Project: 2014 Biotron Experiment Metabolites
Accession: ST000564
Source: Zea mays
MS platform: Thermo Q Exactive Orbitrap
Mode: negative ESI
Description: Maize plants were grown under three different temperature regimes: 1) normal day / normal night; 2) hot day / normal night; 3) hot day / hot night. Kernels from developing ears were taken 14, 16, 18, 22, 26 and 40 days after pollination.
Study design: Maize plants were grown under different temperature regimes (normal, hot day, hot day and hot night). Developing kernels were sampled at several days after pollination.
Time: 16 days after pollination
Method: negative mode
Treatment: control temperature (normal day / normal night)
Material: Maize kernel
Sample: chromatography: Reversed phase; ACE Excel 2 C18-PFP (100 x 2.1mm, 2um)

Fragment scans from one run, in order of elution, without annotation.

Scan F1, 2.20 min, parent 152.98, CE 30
strong (>30%): 108.9886
medium (5-30%): 64.9983 152.9779

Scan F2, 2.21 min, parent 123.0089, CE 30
strong (>30%): 95.0133 123.0091
medium (5-30%): 79.0293 92.1091

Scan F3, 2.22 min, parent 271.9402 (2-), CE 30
strong (>30%): 78.9585 87.0084 111.0198 117.0196 136.9858 139.0013 204.9024 204.9728
medium (5-30%): 149.5246 166.9494 168.9466 184.9608 213.0016 256.8739 338.9081 348.6091 352.8939 414.8456

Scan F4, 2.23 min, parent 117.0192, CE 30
strong (>30%): 73.0288
medium (5-30%): 99.0084 117.0195

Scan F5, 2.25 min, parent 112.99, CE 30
strong (>30%): 68.9951

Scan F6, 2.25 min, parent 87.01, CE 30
strong (>30%): 87.0085
weak (<5%): 59.0130 72.9924

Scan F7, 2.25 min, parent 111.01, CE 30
strong (>30%): 67.0183 111.0085
medium (5-30%): 68.0133 83.0133
weak (<5%): 55.0180 66.9938

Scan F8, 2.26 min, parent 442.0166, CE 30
strong (>30%): 78.9584 150.0420 158.9249
medium (5-30%): 81.9082 84.1138 174.9551 234.9565 238.9125 302.9149 327.2805 338.9636 344.0406

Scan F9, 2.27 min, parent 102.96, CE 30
strong (>30%): 59.0131
medium (5-30%): 57.0337 61.9880 74.0241 74.9614

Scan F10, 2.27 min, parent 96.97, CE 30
strong (>30%): 78.9585
medium (5-30%): 96.9694

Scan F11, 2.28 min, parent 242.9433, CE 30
strong (>30%): 146.9611 174.9559
medium (5-30%): 170.9220

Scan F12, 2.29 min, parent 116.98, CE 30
strong (>30%): 73.0288
medium (5-30%): 99.0085

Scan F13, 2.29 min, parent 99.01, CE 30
strong (>30%): 55.0181 71.0131 72.9925 99.0086
medium (5-30%): 78.9585 80.9629
weak (<5%): 53.9499

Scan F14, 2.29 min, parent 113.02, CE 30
strong (>30%): 68.9951

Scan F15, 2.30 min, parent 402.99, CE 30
strong (>30%): 78.9585 111.0197 158.9254
medium (5-30%): 266.9445 272.9580 305.0191 384.9844 402.9945
weak (<5%): 198.9529 323.0271

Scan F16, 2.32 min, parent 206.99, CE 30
strong (>30%): 139.0014
medium (5-30%): 161.0454 162.9994 206.9885

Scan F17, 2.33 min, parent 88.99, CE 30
strong (>30%): 60.9924 88.9877

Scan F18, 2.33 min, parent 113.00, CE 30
strong (>30%): 68.9951
medium (5-30%): 112.9992

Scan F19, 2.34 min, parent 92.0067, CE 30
strong (>30%): 65.0140
medium (5-30%): 62.9965 65.8866 65.9649

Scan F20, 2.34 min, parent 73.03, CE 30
strong (>30%): 73.0288
medium (5-30%): 72.9926

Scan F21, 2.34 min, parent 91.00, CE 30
strong (>30%): 50.8259 58.1569 59.0774 62.9968 63.8880 78.4410 81.2183

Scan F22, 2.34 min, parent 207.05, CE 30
strong (>30%): 139.0014
medium (5-30%): 161.0455 162.9994

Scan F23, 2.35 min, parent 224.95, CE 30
strong (>30%): 180.9624 196.9572
medium (5-30%): 59.0131 71.0131 89.0238 114.9516 152.9671 168.9621 197.9572 224.9525
weak (<5%): 88.9874 101.0241 113.0246 119.0350 179.0553 195.9611

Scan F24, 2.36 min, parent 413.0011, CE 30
strong (>30%): 294.9756
medium (5-30%): 88.9878 117.0196 295.9781 300.9920

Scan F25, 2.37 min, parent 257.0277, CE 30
strong (>30%): 117.0195
medium (5-30%): 73.0289

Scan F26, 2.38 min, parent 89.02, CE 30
strong (>30%): 60.9924
medium (5-30%): 89.0240

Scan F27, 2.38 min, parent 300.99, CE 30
strong (>30%): 139.0014 300.9919
medium (5-30%): 117.0194 233.0046 259.0036 275.0133

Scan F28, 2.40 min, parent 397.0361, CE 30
strong (>30%): 117.0195
medium (5-30%): 257.0273
weak (<5%): 279.0112

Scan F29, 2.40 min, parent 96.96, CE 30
strong (>30%): 78.9585 96.9599

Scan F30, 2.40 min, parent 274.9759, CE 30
strong (>30%): 139.0015 206.9884
medium (5-30%): 170.9609 172.9768 184.9765 188.9715
weak (<5%): 117.0194

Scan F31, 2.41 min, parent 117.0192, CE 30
strong (>30%): 73.0288
medium (5-30%): 99.0085 117.0195

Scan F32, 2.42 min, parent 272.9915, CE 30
strong (>30%): 117.0195 172.9767
medium (5-30%): 133.0141 139.0013 254.9821
weak (<5%): 73.0287 272.9925

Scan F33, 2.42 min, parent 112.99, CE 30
strong (>30%): 68.9951

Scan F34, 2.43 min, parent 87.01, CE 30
strong (>30%): 87.0083
medium (5-30%): 59.0130
weak (<5%): 54.0812 61.9842 68.0535 69.9484 72.9921 82.9726

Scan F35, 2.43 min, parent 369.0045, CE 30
strong (>30%): 117.0195 139.0013 178.9944 264.9637 300.9916
medium (5-30%): 88.9873 259.0045 278.9779 301.9949 306.9756 310.9476
weak (<5%): 257.0287

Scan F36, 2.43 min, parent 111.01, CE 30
strong (>30%): 111.0086
medium (5-30%): 67.0181 68.0133 83.0133
weak (<5%): 51.9427

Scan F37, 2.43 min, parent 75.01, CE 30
strong (>30%): 75.0082
weak (<5%): 72.9926

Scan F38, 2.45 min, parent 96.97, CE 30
strong (>30%): 78.9585
medium (5-30%): 96.9694

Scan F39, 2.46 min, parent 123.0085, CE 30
strong (>30%): 95.0135 123.0091
medium (5-30%): 68.0752 94.0296

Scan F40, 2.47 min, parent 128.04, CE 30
strong (>30%): 85.0290
medium (5-30%): 82.9889 84.9845 88.9877 110.9696 116.9475

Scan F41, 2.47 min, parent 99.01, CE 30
strong (>30%): 55.0182 99.0085
medium (5-30%): 71.0133 72.9925 78.9585 80.9629

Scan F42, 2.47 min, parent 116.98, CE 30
strong (>30%): 73.0288
medium (5-30%): 99.0085

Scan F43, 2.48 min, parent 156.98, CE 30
strong (>30%): 84.9903 88.9875
medium (5-30%): 60.9924

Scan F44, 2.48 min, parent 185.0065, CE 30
strong (>30%): 117.0195
medium (5-30%): 73.0289

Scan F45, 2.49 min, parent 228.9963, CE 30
strong (>30%): 117.0195 139.0014
medium (5-30%): 73.0288 88.9876 116.9827
weak (<5%): 138.9654

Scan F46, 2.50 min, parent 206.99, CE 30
strong (>30%): 139.0014
medium (5-30%): 161.0456 162.9995 206.9886

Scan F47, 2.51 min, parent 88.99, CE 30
strong (>30%): 60.9924 88.9877

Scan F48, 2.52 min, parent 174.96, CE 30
strong (>30%): 146.9613
medium (5-30%): 117.0195 118.9660 174.9562

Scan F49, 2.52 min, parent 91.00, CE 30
strong (>30%): 52.7526 53.9366

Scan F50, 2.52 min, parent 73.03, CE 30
strong (>30%): 73.0288
weak (<5%): 50.0148

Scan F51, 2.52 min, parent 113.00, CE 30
strong (>30%): 68.9951
medium (5-30%): 112.9992

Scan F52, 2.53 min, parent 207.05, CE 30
strong (>30%): 139.0014
medium (5-30%): 161.0455 162.9995

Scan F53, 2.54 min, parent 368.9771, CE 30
strong (>30%): 117.0197 139.0015 264.9636 300.9917
medium (5-30%): 164.9281 178.9942 187.7906 278.9817

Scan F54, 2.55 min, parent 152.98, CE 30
strong (>30%): 108.9887
medium (5-30%): 64.9983 108.9683 152.9779

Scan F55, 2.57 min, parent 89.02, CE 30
strong (>30%): 60.9924

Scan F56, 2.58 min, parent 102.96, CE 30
strong (>30%): 59.0130 73.0288
medium (5-30%): 74.0244 74.9613 102.9563

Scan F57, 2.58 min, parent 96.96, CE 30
strong (>30%): 78.9585 96.9599

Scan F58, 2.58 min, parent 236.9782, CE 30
strong (>30%): 117.0194
medium (5-30%): 73.0288 96.9596 118.0226

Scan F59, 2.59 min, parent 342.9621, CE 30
strong (>30%): 206.9884
medium (5-30%): 139.0013 210.9537 274.9249
weak (<5%): 296.9549

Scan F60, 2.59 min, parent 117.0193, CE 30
strong (>30%): 73.0288
medium (5-30%): 99.0085 117.0195
